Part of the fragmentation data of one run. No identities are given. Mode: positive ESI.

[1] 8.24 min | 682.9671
103.045:45 117.097:100 157.126:36 175.137:81 186.128:36 233.178:54 389.251:38 419.227:40 593.352:36 651.393:40

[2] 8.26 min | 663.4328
103.044:3 117.096:6 175.137:4 186.129:2 389.251:3 433.241:2 549.326:3 607.365:3 661.462:2 663.432:100

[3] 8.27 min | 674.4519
103.045:30 115.080:30 117.096:62 175.137:100 233.176:40 419.227:50 477.268:32 651.388:32 671.415:59 671.922:29

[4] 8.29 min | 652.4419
99.085:38 103.044:60 117.095:100 175.137:51 375.208:44 433.246:50 549.324:58 607.367:55 649.425:50 650.413:42

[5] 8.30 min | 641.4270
117.096:11 175.137:3 313.202:2 447.266:3 505.300:3 563.349:2 581.714:2 612.413:5 621.381:3 641.419:100

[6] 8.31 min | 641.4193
99.084:2 117.097:6 175.135:3 331.172:2 389.253:3 447.260:3 505.300:3 612.419:5 612.918:3 641.418:100

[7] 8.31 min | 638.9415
117.058:66 117.095:100 157.127:46 175.137:87 233.178:43 389.253:38 447.262:52 563.339:39 612.415:73 612.917:51

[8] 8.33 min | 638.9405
117.060:39 117.096:100 175.137:48 233.178:53 389.218:47 447.258:58 505.301:51 612.417:81 612.918:50 635.431:33

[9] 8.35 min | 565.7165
117.095:100 145.090:75 175.134:56 233.176:52 313.202:51 331.211:47 389.255:75 433.768:50 447.296:69 563.374:79

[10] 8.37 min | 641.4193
117.096:5 175.136:3 389.218:3 447.259:3 505.300:2 563.344:2 612.419:3 612.917:2 621.386:3 641.419:100

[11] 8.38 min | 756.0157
117.095:99 157.124:42 175.137:100 186.130:37 233.178:45 447.292:36 623.363:34 711.960:83 739.454:32 752.493:49

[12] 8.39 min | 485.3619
483.379:15 485.362:100

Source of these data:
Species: Mus musculus
Instrument: impact
Preparation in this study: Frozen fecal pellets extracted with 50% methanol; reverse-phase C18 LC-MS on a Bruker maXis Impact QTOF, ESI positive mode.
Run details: time: day 28 post-infection; treatment: uninfected control; material: feces; health: healthy; extract: 50% methanol; latitude and longitude as deposited: 32.84 N, 117.26 W; infection phase: post; method: LC-MS C18 positive ESI, maXis Impact
